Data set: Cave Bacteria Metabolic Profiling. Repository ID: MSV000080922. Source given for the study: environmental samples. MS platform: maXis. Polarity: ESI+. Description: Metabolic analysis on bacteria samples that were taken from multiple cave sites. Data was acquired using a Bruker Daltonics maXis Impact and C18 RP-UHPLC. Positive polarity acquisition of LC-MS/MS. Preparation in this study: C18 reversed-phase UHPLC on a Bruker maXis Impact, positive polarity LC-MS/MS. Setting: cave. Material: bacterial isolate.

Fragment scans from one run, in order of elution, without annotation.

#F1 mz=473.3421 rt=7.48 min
76.931 0.070, 86.059 0.069, 113.097 0.070, 147.010 0.061, 155.034 0.067, 161.099 0.066, 165.908 0.070, 171.112 0.063, 172.097 0.181, 179.031 0.064, 182.038 0.086, 189.092 0.070, 225.066 0.094, 225.143 0.064, 242.125 0.063, 254.100 0.098, 271.047 0.070, 298.289 0.064, 315.193 0.064, 318.285 0.084, 323.080 0.071, 351.252 0.066, 413.259 0.070, 419.187 0.066, 427.178 0.065, 432.227 0.063, 456.340 0.066, 473.344 1.000

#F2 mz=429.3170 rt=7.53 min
90.978 0.069, 94.065 0.054, 109.103 0.048, 110.104 0.058, 112.936 0.065, 115.088 0.051, 118.967 0.046, 130.094 0.048, 143.050 0.046, 143.110 0.049, 168.052 0.056, 172.099 0.054, 173.002 0.044, 176.971 0.045, 212.096 0.061, 220.048 0.050, 255.096 0.047, 257.843 0.053, 264.257 0.045, 269.178 0.046, 300.118 0.055, 301.149 0.046, 327.159 0.060, 352.172 0.066, 363.167 0.050, 367.198 0.059, 389.149 0.050, 429.318 1.000

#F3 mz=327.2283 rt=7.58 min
93.067 0.065, 95.084 0.095, 101.074 0.070, 109.105 0.067, 114.052 0.075, 121.100 0.134, 127.042 0.066, 134.926 0.068, 142.087 0.070, 147.077 0.067, 151.045 0.091, 152.002 0.068, 159.112 0.067, 170.099 0.066, 177.089 0.119, 179.135 0.069, 186.998 0.065, 188.974 0.064, 192.872 0.070, 229.073 0.088, 245.038 0.070, 258.834 0.067, 263.195 0.065, 282.084 0.076, 289.924 0.065, 299.097 0.066, 325.219 0.138, 327.228 1.000

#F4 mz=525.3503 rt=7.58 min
117.069 0.040, 117.099 0.046, 123.119 0.042, 138.134 0.041, 172.092 0.080, 196.065 0.034, 240.084 0.034, 254.102 0.055, 261.151 0.041, 269.152 0.033, 272.095 0.037, 281.170 0.032, 285.090 0.032, 301.138 0.045, 302.921 0.031, 313.190 0.057, 331.028 0.033, 344.858 0.033, 386.142 0.038, 389.257 0.043, 447.286 0.047, 456.216 0.046, 467.204 0.035, 493.319 0.036, 494.698 0.034, 505.325 0.049, 522.839 0.037, 525.350 1.000

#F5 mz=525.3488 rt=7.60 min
91.053 0.033, 142.091 0.031, 148.084 0.040, 156.955 0.038, 172.098 0.060, 183.212 0.031, 191.178 0.035, 193.032 0.031, 196.906 0.032, 209.129 0.039, 209.972 0.031, 255.156 0.039, 261.064 0.034, 271.738 0.037, 277.006 0.033, 282.138 0.037, 293.121 0.031, 308.017 0.031, 313.206 0.033, 337.146 0.033, 343.225 0.032, 377.088 0.034, 389.248 0.061, 424.826 0.031, 447.290 0.041, 468.306 0.032, 505.338 0.041, 525.350 1.000

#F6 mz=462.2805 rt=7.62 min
107.084 0.106, 108.906 0.106, 110.067 0.111, 122.108 0.148, 135.122 0.113, 139.032 0.103, 141.091 0.108, 157.087 0.124, 163.113 0.220, 166.056 0.156, 177.087 0.108, 181.120 0.795, 181.160 0.123, 199.175 0.103, 208.132 0.565, 213.156 0.106, 216.098 0.131, 226.145 0.229, 228.135 0.185, 230.117 0.114, 288.163 0.106, 290.135 0.158, 350.159 0.141, 400.865 0.109, 402.258 0.232, 403.263 0.215, 404.240 0.116, 462.278 1.000

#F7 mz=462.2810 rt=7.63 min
80.948 0.117, 107.088 0.093, 111.093 0.100, 124.073 0.113, 130.082 0.088, 152.994 0.087, 162.059 0.093, 164.118 0.089, 177.058 0.100, 181.121 0.438, 189.005 0.093, 190.120 0.099, 202.098 0.088, 208.134 0.448, 210.142 0.129, 217.039 0.091, 226.143 0.300, 228.136 0.098, 282.900 0.088, 290.139 0.170, 328.174 0.087, 340.304 0.088, 350.155 0.349, 351.166 0.147, 378.336 0.093, 402.256 0.341, 403.268 0.121, 462.281 1.000

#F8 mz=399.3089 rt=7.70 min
97.992 0.067, 100.077 0.071, 102.953 0.080, 103.076 0.082, 107.045 0.073, 115.965 0.187, 116.988 0.070, 117.960 0.094, 119.957 0.077, 128.960 0.066, 141.086 0.069, 172.094 0.111, 186.996 0.066, 198.985 0.068, 247.930 0.091, 275.196 0.068, 310.299 0.073, 311.302 0.109, 311.945 0.073, 315.257 0.109, 318.207 0.067, 324.174 0.067, 328.159 0.073, 349.960 0.100, 382.900 0.071, 393.968 0.091, 397.237 0.099, 399.306 1.000

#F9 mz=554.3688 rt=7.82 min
101.060 0.035, 184.888 0.031, 193.054 0.034, 199.860 0.030, 202.983 0.034, 205.130 0.032, 216.139 0.050, 227.098 0.033, 262.150 0.032, 273.136 0.043, 290.140 0.046, 301.136 0.030, 308.148 0.036, 309.131 0.031, 312.988 0.037, 331.205 0.030, 339.186 0.036, 339.721 0.038, 374.271 0.037, 379.279 0.032, 389.250 0.040, 447.293 0.038, 511.052 0.036, 511.294 0.032, 515.095 0.033, 529.361 0.041, 546.536 0.033, 554.371 1.000

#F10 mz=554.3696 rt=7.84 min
152.930 0.026, 156.072 0.040, 172.095 0.037, 187.110 0.026, 194.086 0.029, 197.080 0.027, 232.122 0.029, 234.149 0.043, 235.133 0.027, 244.132 0.031, 253.166 0.026, 265.166 0.027, 301.141 0.040, 305.153 0.032, 309.120 0.026, 310.689 0.027, 320.773 0.027, 331.207 0.033, 339.186 0.028, 354.224 0.030, 383.161 0.026, 385.179 0.034, 389.251 0.052, 447.293 0.060, 448.296 0.041, 497.718 0.028, 551.275 0.031, 554.369 1.000

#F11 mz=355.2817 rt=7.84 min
99.058 0.099, 101.042 0.087, 105.068 0.089, 107.086 0.095, 114.080 0.078, 125.097 0.105, 131.086 0.163, 139.112 0.083, 141.148 0.080, 143.091 0.089, 147.084 0.093, 159.082 0.079, 173.077 0.142, 173.131 0.089, 181.097 0.079, 187.004 0.089, 191.167 0.088, 214.263 0.104, 225.066 0.082, 231.178 0.079, 245.147 0.078, 255.176 0.093, 261.216 0.079, 271.174 0.083, 292.047 0.082, 308.161 0.086, 309.285 0.087, 355.281 1.000

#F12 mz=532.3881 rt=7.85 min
81.066 0.466, 107.969 0.353, 108.085 0.652, 117.091 0.451, 127.006 0.324, 147.080 0.368, 157.121 0.304, 158.122 0.456, 159.137 0.407, 167.129 0.294, 172.099 0.426, 175.108 0.294, 183.156 0.500, 184.887 0.333, 185.065 0.329, 221.117 0.319, 235.008 0.353, 235.112 0.333, 242.100 0.314, 247.208 0.319, 254.102 0.333, 291.232 0.294, 301.190 0.299, 302.859 0.299, 306.983 0.319, 308.154 0.343, 381.113 0.333, 532.385 1.000

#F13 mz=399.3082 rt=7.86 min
95.082 0.119, 105.066 0.098, 115.963 0.135, 117.958 0.167, 126.988 0.085, 149.984 0.098, 150.091 0.098, 151.985 0.084, 154.998 0.094, 155.155 0.095, 168.006 0.091, 171.010 0.088, 171.091 0.104, 176.046 0.094, 182.970 0.084, 215.000 0.087, 217.100 0.145, 227.185 0.106, 235.115 0.110, 247.925 0.083, 252.790 0.092, 274.111 0.087, 284.041 0.102, 285.102 0.088, 286.950 0.083, 300.901 0.092, 373.968 0.126, 399.309 1.000

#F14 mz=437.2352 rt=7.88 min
97.066 0.079, 116.074 0.063, 122.095 0.074, 126.966 0.088, 145.104 0.068, 169.028 0.114, 175.140 0.061, 183.145 0.062, 187.032 0.118, 188.070 0.120, 189.029 0.062, 191.181 0.064, 194.931 0.062, 200.004 0.062, 211.144 0.066, 212.066 0.081, 230.925 0.066, 236.171 0.063, 239.094 0.063, 289.954 0.067, 303.970 0.068, 324.064 0.067, 324.139 0.062, 325.273 0.137, 325.805 0.062, 326.277 0.089, 380.179 0.071, 437.236 1.000

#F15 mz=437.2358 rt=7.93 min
86.107 0.066, 95.082 0.062, 113.001 0.157, 136.060 0.068, 137.094 0.102, 151.990 0.063, 155.973 0.078, 157.097 0.060, 163.144 0.064, 169.024 0.155, 188.958 0.073, 191.106 0.074, 201.014 0.063, 206.025 0.062, 213.080 0.066, 217.013 0.065, 307.114 0.098, 325.274 0.118, 326.271 0.087, 327.129 0.076, 331.107 0.111, 342.103 0.124, 344.117 0.061, 373.135 0.081, 397.170 0.063, 398.177 0.070, 416.184 0.073, 437.233 1.000

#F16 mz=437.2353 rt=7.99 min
112.999 0.163, 130.157 0.064, 163.037 0.074, 169.026 0.212, 170.027 0.067, 172.003 0.064, 177.955 0.081, 178.117 0.065, 184.890 0.145, 184.987 0.071, 187.045 0.073, 198.886 0.070, 227.086 0.075, 229.040 0.076, 235.127 0.066, 253.882 0.067, 268.159 0.088, 294.207 0.067, 305.243 0.065, 308.154 0.070, 325.274 0.114, 376.239 0.092, 376.825 0.084, 385.323 0.074, 397.162 0.068, 416.190 0.082, 428.505 0.065, 437.234 1.000

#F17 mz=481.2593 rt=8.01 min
95.082 0.058, 101.066 0.092, 128.001 0.055, 172.098 0.103, 189.026 0.063, 226.096 0.058, 227.155 0.063, 228.070 0.070, 228.140 0.068, 255.052 0.078, 261.109 0.061, 274.099 0.067, 274.909 0.062, 289.822 0.062, 315.013 0.066, 323.141 0.067, 343.166 0.058, 344.236 0.060, 350.831 0.057, 352.147 0.057, 362.071 0.057, 363.142 0.061, 367.157 0.062, 424.749 0.056, 449.204 0.072, 450.309 0.060, 479.227 0.056, 481.262 1.000

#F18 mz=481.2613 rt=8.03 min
88.040 0.054, 106.089 0.069, 107.045 0.049, 125.111 0.050, 145.095 0.057, 159.004 0.053, 161.089 0.056, 162.989 0.056, 172.096 0.122, 175.072 0.051, 180.174 0.050, 183.005 0.053, 184.895 0.055, 185.047 0.053, 196.957 0.082, 204.144 0.056, 218.159 0.054, 218.912 0.070, 219.071 0.052, 229.970 0.054, 251.191 0.055, 349.199 0.071, 399.129 0.050, 409.031 0.051, 439.284 0.051, 461.431 0.067, 479.441 0.050, 481.261 1.000

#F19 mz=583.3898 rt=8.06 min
134.023 0.025, 139.035 0.024, 149.097 0.026, 169.199 0.025, 172.099 0.023, 175.139 0.022, 177.071 0.023, 181.122 0.025, 218.997 0.023, 228.142 0.022, 232.993 0.023, 240.079 0.021, 254.104 0.023, 305.242 0.034, 308.821 0.022, 389.248 0.052, 391.190 0.028, 393.183 0.023, 398.987 0.024, 417.151 0.021, 436.198 0.023, 506.355 0.024, 521.958 0.023, 543.090 0.021, 558.004 0.021, 575.414 0.028, 581.383 0.040, 583.391 1.000

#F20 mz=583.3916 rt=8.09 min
87.112 0.022, 89.058 0.040, 109.064 0.016, 117.090 0.027, 133.084 0.035, 172.096 0.032, 177.109 0.021, 186.115 0.018, 193.084 0.016, 196.124 0.017, 211.097 0.099, 271.114 0.029, 300.198 0.016, 304.119 0.018, 305.240 0.017, 331.210 0.033, 347.007 0.017, 371.231 0.026, 389.253 0.019, 414.051 0.019, 447.295 0.024, 490.472 0.023, 505.338 0.041, 558.075 0.019, 563.384 0.017, 567.299 0.018, 581.327 0.065, 583.391 1.000

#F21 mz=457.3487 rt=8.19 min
93.071 0.037, 115.971 0.025, 119.048 0.024, 125.092 0.027, 132.076 0.032, 133.085 0.024, 146.062 0.058, 157.107 0.025, 159.093 0.069, 160.102 0.026, 169.025 0.025, 172.095 0.040, 184.070 0.028, 184.894 0.030, 188.071 0.124, 206.093 0.025, 239.903 0.025, 244.056 0.025, 246.103 0.025, 254.085 0.027, 319.204 0.031, 336.235 0.024, 337.114 0.026, 341.012 0.028, 346.215 0.025, 362.014 0.024, 450.752 0.028, 457.348 1.000

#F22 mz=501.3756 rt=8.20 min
122.099 0.088, 138.139 0.081, 144.086 0.079, 149.063 0.105, 184.882 0.104, 185.009 0.089, 197.124 0.114, 211.094 0.080, 220.025 0.093, 223.054 0.091, 226.072 0.095, 234.147 0.092, 235.905 0.081, 249.103 0.079, 268.112 0.130, 275.157 0.081, 294.134 0.093, 309.723 0.091, 313.185 0.078, 315.183 0.081, 328.256 0.085, 363.256 0.078, 371.332 0.080, 382.858 0.095, 389.243 0.081, 416.139 0.081, 481.140 0.093, 501.375 1.000

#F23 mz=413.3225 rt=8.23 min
87.039 0.032, 109.112 0.036, 136.968 0.039, 150.135 0.034, 151.072 0.042, 170.972 0.032, 226.918 0.034, 231.100 0.034, 233.044 0.038, 247.037 0.036, 253.056 0.039, 259.112 0.032, 273.139 0.033, 275.084 0.034, 275.164 0.039, 281.194 0.033, 290.788 0.030, 298.135 0.031, 301.132 0.032, 305.817 0.035, 320.979 0.036, 324.858 0.033, 326.122 0.043, 354.299 0.033, 355.313 0.039, 370.291 0.033, 374.237 0.036, 413.322 1.000

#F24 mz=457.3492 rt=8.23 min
91.055 0.112, 120.052 0.066, 132.088 0.062, 146.063 0.071, 155.105 0.060, 159.086 0.129, 172.093 0.113, 181.029 0.068, 188.069 0.138, 191.139 0.063, 211.086 0.065, 213.103 0.060, 215.052 0.066, 227.116 0.063, 235.179 0.087, 239.103 0.075, 240.920 0.065, 253.103 0.074, 253.255 0.071, 266.080 0.062, 288.950 0.062, 295.935 0.063, 325.275 0.129, 351.431 0.085, 425.803 0.071, 453.978 0.069, 455.275 0.063, 457.347 1.000

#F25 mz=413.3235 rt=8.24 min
95.084 0.051, 103.074 0.051, 103.950 0.067, 115.088 0.048, 132.092 0.049, 133.090 0.061, 148.983 0.055, 156.953 0.054, 169.005 0.059, 172.100 0.107, 178.125 0.055, 184.895 0.064, 184.995 0.073, 201.000 0.049, 203.973 0.047, 209.133 0.058, 217.983 0.074, 248.169 0.049, 282.803 0.056, 319.148 0.048, 327.077 0.076, 333.231 0.049, 369.129 0.053, 370.035 0.053, 411.241 0.061, 411.370 0.053, 411.479 0.068, 413.321 1.000

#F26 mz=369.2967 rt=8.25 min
95.088 0.104, 101.096 0.139, 118.985 0.117, 119.083 0.089, 125.060 0.099, 135.118 0.097, 140.127 0.085, 150.099 0.089, 156.030 0.082, 156.943 0.110, 158.101 0.101, 161.986 0.139, 168.097 0.096, 170.079 0.106, 172.141 0.096, 181.053 0.127, 202.169 0.094, 204.107 0.082, 207.174 0.094, 235.106 0.108, 245.982 0.094, 267.037 0.090, 271.162 0.092, 285.010 0.089, 294.112 0.080, 311.240 0.101, 321.154 0.090, 369.295 1.000

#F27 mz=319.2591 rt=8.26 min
140.001 0.038, 152.995 0.052, 153.979 0.059, 167.013 0.042, 183.008 0.054, 186.007 0.090, 187.005 0.037, 201.018 0.053, 213.874 0.030, 215.036 0.192, 215.985 0.102, 216.020 0.060, 217.998 0.044, 227.986 0.138, 230.000 0.119, 230.985 0.069, 231.024 0.036, 233.046 0.058, 245.995 0.337, 248.013 0.121, 257.990 0.039, 260.012 0.648, 261.002 0.069, 276.944 0.030, 278.022 0.747, 278.080 0.033, 290.021 0.676, 308.031 1.000

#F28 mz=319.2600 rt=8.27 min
138.039 0.055, 152.996 0.059, 153.983 0.116, 155.998 0.059, 167.014 0.060, 183.007 0.055, 185.026 0.063, 186.007 0.142, 197.973 0.053, 201.022 0.085, 215.035 0.113, 215.986 0.124, 216.019 0.105, 227.986 0.327, 230.002 0.264, 230.985 0.110, 233.047 0.054, 234.027 0.068, 245.996 0.405, 248.012 0.286, 248.996 0.050, 260.012 0.845, 260.995 0.085, 261.989 0.053, 276.008 0.075, 278.021 0.970, 290.022 1.000, 308.033 0.871

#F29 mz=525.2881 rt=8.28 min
107.086 0.057, 114.050 0.058, 130.089 0.057, 149.097 0.052, 163.109 0.063, 172.099 0.052, 184.928 0.066, 217.119 0.050, 226.099 0.064, 238.106 0.117, 242.853 0.060, 243.011 0.050, 253.100 0.050, 283.111 0.066, 302.987 0.052, 327.235 0.058, 337.114 0.061, 339.194 0.058, 341.255 0.052, 350.009 0.050, 375.758 0.050, 383.197 0.058, 385.171 0.056, 413.215 0.054, 496.832 0.055, 522.617 0.066, 523.324 0.081, 525.290 1.000

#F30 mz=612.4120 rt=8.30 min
89.054 0.039, 157.102 0.029, 159.145 0.032, 174.160 0.031, 190.017 0.027, 207.125 0.027, 231.124 0.034, 240.082 0.035, 293.098 0.044, 297.199 0.033, 326.161 0.028, 331.209 0.050, 337.107 0.029, 350.061 0.028, 369.186 0.034, 389.249 0.056, 425.139 0.030, 447.285 0.036, 475.779 0.031, 495.287 0.028, 536.652 0.029, 563.370 0.050, 564.859 0.028, 568.471 0.031, 571.368 0.038, 592.118 0.043, 610.376 0.042, 612.412 1.000

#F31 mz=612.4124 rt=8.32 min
148.979 0.020, 177.050 0.024, 280.029 0.019, 309.989 0.021, 311.345 0.020, 313.200 0.020, 331.210 0.026, 335.995 0.020, 336.144 0.019, 337.117 0.022, 340.206 0.019, 346.234 0.019, 355.332 0.021, 371.238 0.027, 390.241 0.026, 391.242 0.019, 399.234 0.020, 417.298 0.020, 447.293 0.052, 505.343 0.027, 511.161 0.023, 532.006 0.021, 563.377 0.020, 597.144 0.023, 606.037 0.019, 608.006 0.019, 609.178 0.020, 612.414 1.000

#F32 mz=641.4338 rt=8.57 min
104.993 0.019, 107.946 0.025, 184.088 0.019, 184.890 0.032, 215.149 0.021, 233.172 0.021, 255.189 0.019, 279.168 0.020, 301.136 0.021, 331.205 0.030, 335.216 0.023, 373.254 0.029, 389.244 0.050, 401.273 0.020, 447.301 0.026, 464.436 0.020, 499.210 0.021, 504.330 0.019, 505.328 0.038, 541.757 0.025, 563.370 0.059, 577.147 0.030, 579.379 0.019, 613.311 0.019, 621.486 0.019, 634.742 0.022, 639.403 0.021, 641.434 1.000

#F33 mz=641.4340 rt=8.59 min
109.070 0.019, 117.095 0.017, 137.027 0.018, 176.128 0.016, 184.787 0.024, 184.891 0.034, 190.111 0.016, 257.130 0.018, 284.816 0.024, 285.044 0.018, 320.909 0.018, 332.202 0.017, 346.785 0.029, 389.252 0.026, 413.267 0.018, 418.770 0.017, 423.281 0.018, 430.283 0.017, 447.291 0.050, 450.314 0.016, 505.331 0.032, 507.335 0.020, 563.373 0.021, 588.516 0.017, 589.422 0.017, 628.358 0.018, 639.320 0.019, 641.435 1.000

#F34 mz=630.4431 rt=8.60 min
80.945 0.175, 104.887 0.163, 117.091 0.577, 157.122 0.393, 238.950 0.156, 271.185 0.161, 293.210 0.161, 313.200 0.322, 331.207 0.253, 366.275 0.184, 371.242 0.430, 371.269 0.193, 389.250 1.000, 389.327 0.177, 390.250 0.234, 391.250 0.184, 447.293 0.874, 448.298 0.340, 449.308 0.163, 487.321 0.163, 503.321 0.396, 505.334 0.689, 506.096 0.195, 506.341 0.161, 563.376 0.377, 564.375 0.246, 621.414 0.577, 622.425 0.170

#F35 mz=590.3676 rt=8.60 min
161.061 0.115, 185.892 0.094, 188.140 0.094, 199.993 0.096, 215.129 0.097, 216.141 0.159, 234.148 0.165, 235.141 0.107, 237.159 0.097, 252.873 0.115, 262.145 0.324, 263.141 0.126, 277.215 0.104, 280.154 0.157, 298.177 0.097, 321.211 0.096, 325.228 0.107, 327.192 0.113, 338.976 0.105, 358.212 0.149, 414.258 0.092, 443.201 0.102, 470.330 0.182, 529.322 0.107, 530.340 0.413, 531.361 0.094, 588.346 0.280, 590.366 1.000

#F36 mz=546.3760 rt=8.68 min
172.011 0.029, 207.056 0.029, 217.118 0.035, 224.893 0.029, 225.082 0.039, 237.098 0.029, 269.133 0.029, 276.159 0.072, 284.823 0.036, 287.154 0.036, 290.141 0.029, 304.115 0.040, 307.126 0.033, 322.131 0.078, 336.179 0.049, 377.196 0.039, 416.238 0.054, 433.250 0.034, 434.155 0.038, 434.251 0.452, 435.257 0.064, 437.214 0.037, 481.269 0.049, 489.315 0.059, 504.228 0.030, 529.479 0.030, 544.366 0.048, 546.375 1.000

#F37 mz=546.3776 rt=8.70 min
144.060 0.045, 161.059 0.042, 172.113 0.089, 177.058 0.040, 207.061 0.072, 244.134 0.041, 271.084 0.047, 288.187 0.044, 304.117 0.045, 322.125 0.111, 322.152 0.057, 328.257 0.045, 337.848 0.049, 360.213 0.041, 376.340 0.041, 378.225 0.043, 403.922 0.043, 419.331 0.044, 432.232 0.054, 434.251 0.375, 434.316 0.086, 435.250 0.079, 436.268 0.059, 437.218 0.072, 489.318 0.101, 528.487 0.042, 544.373 0.042, 546.375 1.000

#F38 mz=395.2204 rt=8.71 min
126.967 0.268, 128.983 0.338, 145.020 0.321, 146.997 0.237, 152.997 0.286, 156.013 0.206, 156.979 0.443, 158.993 0.527, 161.007 0.232, 170.994 0.473, 172.990 0.288, 173.011 0.449, 174.989 1.000, 176.988 0.312, 177.004 0.299, 181.051 0.376, 184.984 0.263, 185.013 0.354, 187.002 0.301, 189.005 0.679, 191.004 0.276, 199.001 0.274, 199.026 0.361, 217.035 0.228, 313.164 0.268, 331.175 0.279, 349.188 0.237, 393.211 0.447

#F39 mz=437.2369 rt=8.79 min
116.986 0.051, 168.063 0.073, 172.097 0.055, 173.008 0.088, 174.991 0.094, 177.056 0.059, 179.143 0.067, 181.059 0.050, 185.014 0.055, 187.043 0.050, 189.005 0.078, 189.030 0.054, 213.221 0.069, 229.107 0.050, 259.097 0.053, 268.956 0.055, 269.098 0.050, 291.168 0.050, 294.209 0.050, 315.165 0.055, 320.863 0.055, 323.138 0.054, 344.269 0.050, 391.281 0.070, 435.228 0.111, 435.271 0.086, 435.305 0.063, 437.236 1.000

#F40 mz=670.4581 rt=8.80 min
117.089 0.046, 117.117 0.027, 175.132 0.027, 244.206 0.028, 302.207 0.025, 332.185 0.042, 343.202 0.025, 361.209 0.035, 361.275 0.027, 371.245 0.031, 379.238 0.026, 388.259 0.025, 389.254 0.035, 409.269 0.028, 421.252 0.040, 447.285 0.026, 448.299 0.031, 495.492 0.027, 505.326 0.039, 506.345 0.029, 563.384 0.032, 573.444 0.027, 622.031 0.030, 622.422 0.026, 667.399 0.057, 668.403 0.041, 668.546 0.024, 670.458 1.000

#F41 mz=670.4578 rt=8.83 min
117.087 0.027, 126.041 0.014, 134.049 0.016, 176.142 0.015, 255.131 0.016, 260.129 0.025, 267.119 0.015, 280.872 0.019, 311.223 0.017, 331.206 0.021, 332.181 0.014, 371.246 0.033, 387.244 0.018, 447.292 0.056, 505.333 0.017, 505.422 0.015, 507.335 0.017, 563.375 0.026, 621.414 0.020, 622.029 0.027, 623.036 0.022, 624.872 0.015, 633.714 0.018, 644.502 0.014, 667.423 0.027, 668.414 0.014, 668.662 0.016, 670.457 1.000

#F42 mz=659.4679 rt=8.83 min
79.039 0.177, 101.103 0.249, 108.085 0.198, 117.091 0.494, 118.097 0.160, 137.106 0.317, 158.135 0.208, 175.135 0.194, 186.121 0.254, 224.888 0.174, 233.174 0.225, 313.204 0.351, 331.211 0.450, 389.251 0.818, 390.253 0.223, 402.175 0.162, 445.281 0.291, 447.296 0.576, 487.323 0.293, 505.331 1.000, 506.330 0.257, 561.353 0.286, 563.380 0.625, 619.406 0.198, 621.424 0.634, 622.431 0.245, 623.402 0.157, 657.388 0.179

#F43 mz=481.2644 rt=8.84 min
139.111 0.045, 159.032 0.058, 164.929 0.059, 165.123 0.054, 172.096 0.107, 173.100 0.049, 184.888 0.074, 186.114 0.049, 233.051 0.045, 260.106 0.046, 267.117 0.048, 269.940 0.059, 270.123 0.044, 277.183 0.050, 289.002 0.051, 296.977 0.046, 305.805 0.047, 313.018 0.059, 313.173 0.049, 332.177 0.046, 335.286 0.049, 383.895 0.064, 442.357 0.062, 461.085 0.046, 479.237 0.059, 479.287 0.071, 479.432 0.045, 481.265 1.000

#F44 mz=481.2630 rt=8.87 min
138.092 0.056, 151.114 0.061, 158.061 0.049, 158.965 0.044, 184.889 0.062, 197.081 0.045, 209.153 0.044, 213.020 0.045, 214.130 0.047, 233.066 0.047, 239.027 0.044, 242.247 0.045, 245.727 0.046, 255.077 0.047, 257.940 0.044, 266.175 0.045, 268.121 0.044, 270.130 0.058, 284.937 0.046, 287.979 0.051, 305.120 0.047, 306.984 0.044, 323.189 0.055, 373.316 0.053, 375.886 0.045, 381.383 0.048, 461.426 0.049, 481.263 1.000

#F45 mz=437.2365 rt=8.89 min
81.068 0.063, 123.084 0.056, 137.097 0.053, 141.094 0.054, 143.091 0.055, 151.063 0.078, 158.101 0.062, 161.135 0.063, 172.998 0.077, 184.895 0.066, 185.023 0.055, 187.160 0.055, 188.023 0.058, 209.045 0.062, 211.092 0.055, 217.031 0.056, 233.081 0.059, 235.161 0.073, 239.095 0.071, 259.103 0.060, 269.003 0.055, 283.292 0.057, 325.279 0.069, 326.183 0.056, 345.207 0.058, 380.222 0.054, 435.206 0.055, 437.237 1.000

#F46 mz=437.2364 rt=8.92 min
99.113 0.060, 104.110 0.074, 115.059 0.061, 116.973 0.052, 130.160 0.056, 176.025 0.049, 179.095 0.051, 179.141 0.052, 184.887 0.095, 184.915 0.048, 185.034 0.048, 185.889 0.049, 194.045 0.055, 196.096 0.045, 206.165 0.049, 213.151 0.057, 219.215 0.056, 240.905 0.047, 244.861 0.058, 254.101 0.059, 270.077 0.054, 270.103 0.050, 311.089 0.065, 348.175 0.050, 357.047 0.048, 434.352 0.047, 434.950 0.062, 437.237 1.000

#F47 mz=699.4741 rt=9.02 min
54.063 0.023, 90.978 0.023, 115.078 0.022, 120.968 0.031, 148.002 0.026, 158.128 0.021, 158.966 0.027, 160.980 0.023, 164.005 0.026, 184.889 0.023, 213.115 0.030, 233.177 0.035, 233.226 0.021, 242.851 0.024, 254.157 0.022, 275.120 0.023, 296.955 0.022, 335.171 0.025, 389.253 0.031, 447.292 0.029, 448.292 0.033, 505.334 0.030, 509.337 0.022, 567.071 0.023, 591.658 0.021, 657.900 0.023, 691.469 0.022, 699.476 1.000

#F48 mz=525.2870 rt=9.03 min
110.075 0.049, 143.086 0.057, 167.108 0.050, 183.107 0.052, 184.888 0.161, 186.048 0.049, 191.104 0.065, 225.042 0.059, 248.031 0.049, 252.870 0.054, 254.097 0.049, 308.115 0.058, 315.193 0.067, 322.095 0.051, 323.048 0.057, 325.199 0.052, 326.821 0.053, 329.002 0.061, 364.260 0.051, 381.261 0.049, 419.224 0.052, 435.343 0.052, 449.550 0.056, 457.708 0.066, 507.491 0.052, 522.595 0.054, 523.282 0.058, 525.286 1.000

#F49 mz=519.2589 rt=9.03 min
140.063 0.064, 167.106 0.067, 184.891 0.108, 185.055 0.068, 194.075 0.063, 212.089 0.072, 251.051 0.067, 252.869 0.058, 275.252 0.063, 283.910 0.064, 294.211 0.061, 301.132 0.064, 303.198 0.060, 307.113 0.155, 307.150 0.068, 308.821 0.083, 323.016 0.058, 346.795 0.068, 353.883 0.064, 354.059 0.060, 363.168 0.236, 364.172 0.076, 364.199 0.104, 379.245 0.079, 419.233 0.172, 420.230 0.093, 494.835 0.060, 519.260 1.000

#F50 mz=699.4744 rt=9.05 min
80.952 0.021, 94.972 0.017, 97.099 0.020, 117.086 0.016, 129.051 0.018, 134.011 0.016, 158.969 0.022, 164.014 0.021, 175.135 0.028, 219.109 0.017, 268.113 0.017, 275.203 0.019, 295.166 0.017, 302.823 0.016, 314.234 0.018, 447.288 0.033, 503.308 0.017, 505.348 0.018, 554.390 0.020, 561.386 0.021, 618.614 0.018, 621.421 0.020, 622.443 0.019, 679.462 0.031, 690.664 0.017, 696.649 0.027, 697.546 0.018, 699.474 1.000

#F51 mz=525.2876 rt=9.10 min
101.058 0.054, 139.084 0.058, 149.131 0.065, 158.977 0.064, 162.898 0.067, 170.105 0.051, 172.974 0.050, 184.886 0.151, 194.998 0.063, 218.080 0.060, 218.148 0.049, 226.954 0.063, 228.124 0.060, 231.054 0.055, 233.174 0.064, 237.832 0.049, 252.891 0.059, 263.834 0.070, 301.125 0.053, 309.023 0.051, 403.266 0.059, 446.727 0.063, 454.758 0.080, 460.349 0.055, 483.292 0.083, 523.279 0.080, 523.593 0.066, 525.285 1.000
